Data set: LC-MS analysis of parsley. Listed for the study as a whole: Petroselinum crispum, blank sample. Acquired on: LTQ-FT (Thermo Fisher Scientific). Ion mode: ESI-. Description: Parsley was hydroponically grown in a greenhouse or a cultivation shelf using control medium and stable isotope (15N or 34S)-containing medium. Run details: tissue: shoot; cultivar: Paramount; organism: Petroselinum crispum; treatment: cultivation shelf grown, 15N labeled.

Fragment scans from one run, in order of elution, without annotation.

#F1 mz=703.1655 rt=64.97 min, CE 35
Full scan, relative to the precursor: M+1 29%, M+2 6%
m_z = [617.1959,659.1726]
I = [7,100]

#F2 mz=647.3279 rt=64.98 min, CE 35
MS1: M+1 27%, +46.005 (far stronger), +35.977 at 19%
m_z = [235.1918,249.2777,253.1473,287.2207,397.1855,415.2754,614.1893,615.3682]
I = [6,4,5,4,100,38,3,13]

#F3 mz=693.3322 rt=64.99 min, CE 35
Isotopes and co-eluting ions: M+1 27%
m_z = [397.3350,398.3361,416.3564,488.7190,519.2244,535.0966,539.1915,575.5574,605.4061,607.3476,623.5014,631.1747,633.3755,647.2554,648.7170,649.3246,650.0640,651.4038,663.5434,676.5613,677.4356]
I = [5,4,5,5,4,5,4,3,4,3,5,17,5,9,29,100,6,3,10,5,11]

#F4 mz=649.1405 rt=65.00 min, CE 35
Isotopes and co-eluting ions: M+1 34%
m_z = [235.0742,249.1149,287.2000,306.2139,397.1492,398.2423,399.1453,415.2860,416.2906,417.3917,605.1408,616.4402,630.2843,631.0773]
I = [8,4,11,3,100,92,10,42,50,8,32,15,4,11]

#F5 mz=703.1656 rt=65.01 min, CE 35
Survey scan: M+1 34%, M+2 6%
m_z = [451.2767,617.3553,659.1623]
I = [3,5,100]

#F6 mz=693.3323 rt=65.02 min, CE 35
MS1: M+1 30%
m_z = [365.2173,389.1539,397.3113,398.2267,415.0626,417.1990,466.8130,509.1258,539.3627,575.1442,595.2200,599.0977,600.5024,603.2095,621.5609,647.3298,648.6985,649.3874,651.3867,666.9559,673.0417,677.1511,678.6308]
I = [4,4,5,10,4,5,5,7,5,12,6,3,10,3,3,15,51,100,15,4,6,11,3]

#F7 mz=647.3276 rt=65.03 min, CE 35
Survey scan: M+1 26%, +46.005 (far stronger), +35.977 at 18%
m_z = [235.0210,236.0941,249.1772,253.1656,287.1347,306.2305,397.1771,398.2576,415.2430,416.2951,572.4077,604.4993,616.4340]
I = [12,4,7,9,5,4,100,85,51,38,5,3,25]

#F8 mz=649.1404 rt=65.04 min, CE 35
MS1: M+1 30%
m_z = [235.1080,236.0354,253.1441,254.0296,287.1640,305.2241,306.2333,397.1844,398.1607,399.1494,415.2217,416.3398,417.2528,524.3109,605.0999,616.0923,617.2147,631.3760]
I = [5,4,7,3,5,3,4,100,99,9,40,38,7,4,15,6,8,6]

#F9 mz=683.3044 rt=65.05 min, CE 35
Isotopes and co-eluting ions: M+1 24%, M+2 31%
m_z = [235.1373,249.2143,397.2797,415.2593,639.3442,647.2995,651.2093,665.4184]
I = [7,4,100,26,4,52,6,4]

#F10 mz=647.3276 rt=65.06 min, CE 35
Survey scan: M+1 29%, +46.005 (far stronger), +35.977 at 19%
m_z = [249.2391,253.1499,254.2279,286.9203,305.2903,397.2444,398.2070,415.2061,416.3274,572.4172,604.2271,615.7169,616.3879]
I = [3,5,6,4,5,100,90,41,41,4,5,3,14]

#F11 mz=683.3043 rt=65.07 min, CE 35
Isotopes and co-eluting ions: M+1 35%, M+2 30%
m_z = [249.1836,253.0424,397.1603,415.2017,639.2183,647.3054,651.2533,665.4927]
I = [4,6,100,45,7,60,4,3]

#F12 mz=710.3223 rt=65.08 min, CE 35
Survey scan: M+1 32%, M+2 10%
m_z = [279.3479,316.3770,372.1967,487.5605,508.3082,530.4095,546.3409,555.5172,584.8182,616.2147,623.6110,637.6793,647.5186,654.1882,663.5624,664.4567,665.4784,666.4090,667.4149,672.4235,678.7838,680.2322,688.1860,691.3857,692.6182]
I = [74,16,18,22,12,7,31,48,49,14,22,22,43,100,9,47,44,95,9,11,8,29,21,31,49]

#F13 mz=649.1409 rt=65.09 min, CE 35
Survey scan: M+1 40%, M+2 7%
m_z = [235.2289,250.1666,253.1423,286.9652,305.1082,397.1696,398.1545,399.3262,415.1738,416.2836,417.2474,485.9943,605.1437,616.2952,617.3218,630.6341,631.5711]
I = [5,7,6,4,5,100,92,16,49,53,9,3,12,9,5,3,3]

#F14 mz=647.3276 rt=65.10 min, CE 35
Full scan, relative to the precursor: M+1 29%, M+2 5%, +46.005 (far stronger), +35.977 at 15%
m_z = [235.1782,253.1322,305.1667,323.0872,397.1970,398.1895,415.1957,416.2645,524.2680,570.3840,572.4097,616.2697]
I = [7,5,4,3,100,83,42,38,8,3,3,24]

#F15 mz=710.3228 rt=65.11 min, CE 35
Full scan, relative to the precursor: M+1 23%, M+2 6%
m_z = [198.1297,210.2306,406.3666,429.3533,433.3639,443.3620,451.4355,516.2820,547.4409,548.5225,567.3347,571.1853,587.2466,590.5706,594.5390,621.2872,648.3609,658.9742,663.0851,665.2589,666.4608,692.2478]
I = [12,15,6,8,9,15,15,20,24,38,28,39,48,35,58,18,32,10,35,100,35,95]

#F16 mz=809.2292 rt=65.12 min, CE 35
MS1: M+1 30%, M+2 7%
m_z = [309.2338,409.1931,453.2981,469.2606,478.2347,486.2468,539.2130,559.2957,575.7969,579.4024,585.8016,594.1927,597.4468,646.9545,669.5239,671.7088,675.6418,705.2783,708.7960,712.5238,723.1379,725.2696,732.6900,747.4394,763.4098,765.6162,777.5430,790.6179]
I = [19,13,82,21,33,32,9,32,15,36,12,34,18,27,9,18,37,13,34,11,15,30,50,54,55,100,10,16]

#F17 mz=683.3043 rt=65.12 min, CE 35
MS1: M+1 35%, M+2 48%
m_z = [235.1518,287.3589,397.2484,415.2473,647.2188,651.3316,665.6359]
I = [4,4,100,42,43,28,4]

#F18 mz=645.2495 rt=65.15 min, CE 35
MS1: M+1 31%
m_z = [568.8550,569.4651,613.2134]
I = [9,35,100]

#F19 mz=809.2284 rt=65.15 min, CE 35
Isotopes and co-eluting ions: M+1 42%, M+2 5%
m_z = [287.2346,416.8780,481.5849,503.1776,583.2198,587.3135,615.3860,632.6148,633.3661,648.2642,649.5715,650.5548,668.0953,675.6438,677.6229,713.5087,720.2903,730.3678,744.9110,756.1174,762.6155,763.3430,765.3152,773.5457,777.2208,779.9664,787.7712,791.4886]
I = [15,7,9,24,8,14,16,21,12,10,20,7,15,16,28,35,8,45,27,27,24,11,19,16,16,12,26,100]

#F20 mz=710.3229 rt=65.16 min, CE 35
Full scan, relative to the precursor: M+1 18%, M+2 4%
m_z = [247.3030,334.1682,519.3552,547.1808,559.5340,563.1417,564.3132,588.0352,613.5335,624.3635,632.3997,634.6328,638.3715,639.6958,646.2606,649.2553,652.3547,660.1893,666.8277,673.6140,674.3542,678.4752,680.2327,681.9820,691.6179,693.3314,696.1902]
I = [29,49,100,16,28,39,10,34,21,19,23,12,17,40,17,72,7,87,27,18,44,19,39,48,15,15,13]

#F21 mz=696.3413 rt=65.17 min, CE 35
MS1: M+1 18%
m_z = [229.2725,301.8340,398.2645,444.5381,445.5027,457.3792,464.3185,469.4827,491.6627,494.3109,510.4398,540.0088,548.6062,606.4432,617.0481,620.0242,623.1104,624.0461,635.2414,640.8251,649.5050,650.3311,652.4318,653.5263,654.1519,655.1240,660.2117,669.3577]
I = [10,35,33,12,14,12,22,16,9,11,11,10,12,14,13,21,19,30,25,9,34,100,37,10,23,16,18,41]

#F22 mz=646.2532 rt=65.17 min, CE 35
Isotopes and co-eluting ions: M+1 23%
m_z = [569.3274,570.4346,613.3094,614.2888]
I = [20,46,52,100]

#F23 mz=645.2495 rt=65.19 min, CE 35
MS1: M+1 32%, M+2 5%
m_z = [568.4824,569.4337,613.2137]
I = [3,42,100]

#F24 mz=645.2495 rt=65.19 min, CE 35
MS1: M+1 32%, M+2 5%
m_z = [569.3056,570.3211,613.3039,614.2735]
I = [16,44,44,100]

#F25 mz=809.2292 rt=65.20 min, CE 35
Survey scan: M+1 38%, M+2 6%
m_z = [329.1994,425.2484,449.1445,477.3365,549.4133,597.3506,601.3514,602.0417,626.1053,689.2493,690.2269,705.6520,708.4802,709.7471,713.5055,723.4065,735.0322,745.6339,759.1351,762.4338,763.1293,765.2899,772.6447,776.5488,777.4363,781.5926,791.2483,793.2061]
I = [68,22,27,100,90,25,39,36,34,47,57,35,31,26,28,25,65,18,42,31,32,32,55,42,21,28,85,89]

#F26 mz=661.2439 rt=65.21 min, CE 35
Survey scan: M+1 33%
m_z = [231.1978,259.1228,303.2309,357.2932,515.4043,525.6088,567.3037,585.4264,617.2898,629.2878,643.2045]
I = [4,36,100,33,4,4,3,17,12,40,12]

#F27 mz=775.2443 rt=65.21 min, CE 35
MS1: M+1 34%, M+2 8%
m_z = [275.9709,433.0692,444.3943,457.4372,461.3931,469.3715,477.0814,515.3011,521.4167,539.0303,545.2257,590.3315,597.2382,649.3972,673.1418,678.3268,681.3109,689.7964,695.0790,710.6315,713.2167,729.6028,731.2952,738.4280,739.3207,753.6546,756.4963,758.0713]
I = [7,7,11,7,5,6,5,9,4,4,8,9,12,4,7,7,9,4,9,10,18,100,11,6,23,5,14,7]

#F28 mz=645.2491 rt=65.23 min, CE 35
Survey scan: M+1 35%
m_z = [568.8932,569.5278,612.5225,613.2989]
I = [12,36,14,100]

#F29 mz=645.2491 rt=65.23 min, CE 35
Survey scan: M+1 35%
m_z = [569.3781,570.4181,613.3051,614.3154]
I = [36,39,100,86]

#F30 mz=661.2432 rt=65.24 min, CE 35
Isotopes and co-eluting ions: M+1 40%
m_z = [259.1786,303.1798,357.2274,515.3299,585.4684,617.4393,629.3345,643.3061]
I = [34,100,33,3,11,12,33,13]

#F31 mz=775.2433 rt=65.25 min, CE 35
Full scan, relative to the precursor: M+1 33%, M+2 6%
m_z = [327.9090,407.4463,409.2351,449.4042,451.3873,457.3950,587.6210,597.4272,598.6968,613.3585,636.0491,669.4789,677.3919,683.5927,701.2199,709.5062,712.9593,716.7191,728.7568,729.6488,731.1656,731.8406,739.0533,740.4130,743.0723,756.3216,757.3591,758.1391]
I = [5,14,3,5,6,9,4,4,10,9,4,7,9,3,3,7,10,3,9,100,19,4,4,9,5,6,21,4]

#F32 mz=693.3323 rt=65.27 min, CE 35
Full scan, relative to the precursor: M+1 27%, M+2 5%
m_z = [397.2400,647.2784,661.3246,675.4321]
I = [9,100,4,6]

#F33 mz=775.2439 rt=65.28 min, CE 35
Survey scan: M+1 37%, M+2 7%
m_z = [358.9294,443.4968,449.2328,457.5204,517.6501,543.3152,564.2751,600.7130,621.4803,623.3481,651.2452,658.5861,665.3122,685.4280,691.2534,695.0327,712.4767,715.9670,728.6242,729.6926,731.2336,731.8599,737.2095,738.6257,740.3959,743.4800,756.3196,757.8101]
I = [3,3,4,4,8,4,5,11,12,3,4,3,5,4,4,6,12,5,8,100,9,6,4,8,3,15,14,4]

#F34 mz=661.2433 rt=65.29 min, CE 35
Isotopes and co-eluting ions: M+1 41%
m_z = [259.2410,303.2241,357.2710,515.2974,585.2504,617.3938,629.2727,643.3788]
I = [36,100,33,8,10,16,27,6]

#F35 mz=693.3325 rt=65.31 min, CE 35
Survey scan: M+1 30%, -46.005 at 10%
m_z = [397.2209,631.8285,647.2489,649.3195,661.2651,675.3718]
I = [7,4,100,9,16,14]

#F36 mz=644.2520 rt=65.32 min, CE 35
m_z = [568.2896,612.2332]
I = [44,100]

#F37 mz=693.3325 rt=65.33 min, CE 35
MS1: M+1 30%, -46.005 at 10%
m_z = [317.7109,334.1891,397.4099,398.4034,406.3559,480.3450,481.5829,495.5762,503.4403,527.3927,562.1202,593.4709,594.1652,599.7344,607.2769,612.6757,618.6022,621.9970,636.6784,638.1974,647.8109,648.4233,650.3013,651.1494,662.3787,663.6752,666.4940,676.3770]
I = [6,7,6,7,11,11,9,9,8,22,20,10,6,7,8,7,15,8,14,5,48,100,28,25,20,7,9,38]

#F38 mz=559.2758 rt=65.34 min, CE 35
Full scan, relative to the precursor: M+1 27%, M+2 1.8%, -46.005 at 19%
m_z = [465.6607,513.3124,514.4050,515.2324,541.6380,543.0676]
I = [3,100,8,41,5,7]

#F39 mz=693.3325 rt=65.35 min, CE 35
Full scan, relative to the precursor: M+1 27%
m_z = [300.8861,397.2101,513.1874,530.6732,531.5172,561.1019,569.2734,573.7412,617.3657,621.4293,631.5256,633.3106,643.1583,647.1786,649.3884,661.3659,675.3252]
I = [3,6,4,5,4,6,5,3,6,9,3,3,5,100,11,17,26]

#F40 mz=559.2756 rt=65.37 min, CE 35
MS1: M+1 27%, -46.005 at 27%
m_z = [425.1840,509.4189,513.4244,515.1954,523.3928,529.4005,541.4368,545.4149]
I = [6,4,100,52,5,4,14,5]

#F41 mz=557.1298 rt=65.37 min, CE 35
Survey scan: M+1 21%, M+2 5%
m_z = [471.1068,479.2668,513.1774]
I = [3,3,100]

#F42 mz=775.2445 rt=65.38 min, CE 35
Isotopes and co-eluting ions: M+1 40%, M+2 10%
m_z = [317.0627,417.3488,435.1884,451.3107,457.3395,526.6148,610.2425,617.0054,658.0969,668.2927,697.1432,702.7123,713.7842,714.7167,716.3383,729.7242,730.8115,732.2881,733.4598,743.2393,747.7292,749.1846,757.9598,758.6392]
I = [3,6,4,6,4,6,4,7,5,4,3,4,3,4,7,100,46,16,5,7,4,6,11,4]

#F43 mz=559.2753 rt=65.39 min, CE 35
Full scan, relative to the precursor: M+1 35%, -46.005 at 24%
m_z = [227.1213,327.2834,359.0157,363.0086,383.3743,393.2012,413.3083,463.0637,479.4828,499.2889,513.3167,514.2589,515.2835,523.3818,527.3667,529.5162,531.5653,541.3578,544.3699]
I = [4,6,4,6,6,6,5,4,4,5,100,5,43,18,7,5,3,7,9]

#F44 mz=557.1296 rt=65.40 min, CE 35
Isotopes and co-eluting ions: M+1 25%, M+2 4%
m_z = [349.2338,471.2358,479.4250,513.1185]
I = [3,4,5,100]

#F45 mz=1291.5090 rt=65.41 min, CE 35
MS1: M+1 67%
m_z = [569.0200,705.2975,1058.1245,1091.3062,1241.4733,1259.9500]
I = [41,100,35,41,66,37]

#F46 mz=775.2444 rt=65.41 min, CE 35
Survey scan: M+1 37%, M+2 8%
m_z = [309.1260,325.3602,447.2132,487.4713,576.4562,600.2421,614.1854,661.2176,681.9415,683.9488,690.1243,700.6889,729.6170,730.7892,731.4589,744.2947,749.1376,752.7072,757.4569,758.3442]
I = [6,5,4,4,4,4,10,5,5,9,4,3,100,19,10,4,6,7,21,3]

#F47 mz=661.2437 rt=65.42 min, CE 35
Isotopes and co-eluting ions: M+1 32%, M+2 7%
m_z = [190.9473,245.0661,259.0932,260.1935,303.1334,304.1728,357.1345,358.3030,516.1686,585.1440,586.3062,589.3816,612.3862,616.1726,617.2447,618.2664,629.2261,630.3771,644.3228]
I = [4,4,50,33,100,96,51,32,9,6,15,3,6,8,4,30,20,86,8]

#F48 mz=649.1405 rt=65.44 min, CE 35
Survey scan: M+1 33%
m_z = [397.3961,398.1653,570.4177,571.3877,572.3868,573.4221,605.3181,614.3834,616.1964,617.3070,631.3940]
I = [3,4,5,12,24,6,22,4,100,27,10]

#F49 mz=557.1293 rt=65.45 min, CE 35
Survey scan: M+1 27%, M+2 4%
m_z = [479.3160,513.1656]
I = [6,100]

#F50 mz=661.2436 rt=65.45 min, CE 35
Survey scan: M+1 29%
m_z = [231.2752,259.1167,260.2231,303.1307,304.2119,307.1247,348.3188,357.1735,358.2811,516.2215,568.3661,586.3950,600.2916,612.5869,617.2835,618.2629,626.2454,629.2069,630.3386,643.3871,644.3478]
I = [4,39,35,100,100,3,3,20,48,4,6,17,3,7,5,25,4,10,55,7,22]

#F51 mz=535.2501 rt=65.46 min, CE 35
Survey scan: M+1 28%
m_z = [331.2651,457.3671,491.3964,501.3450]
I = [5,100,7,33]
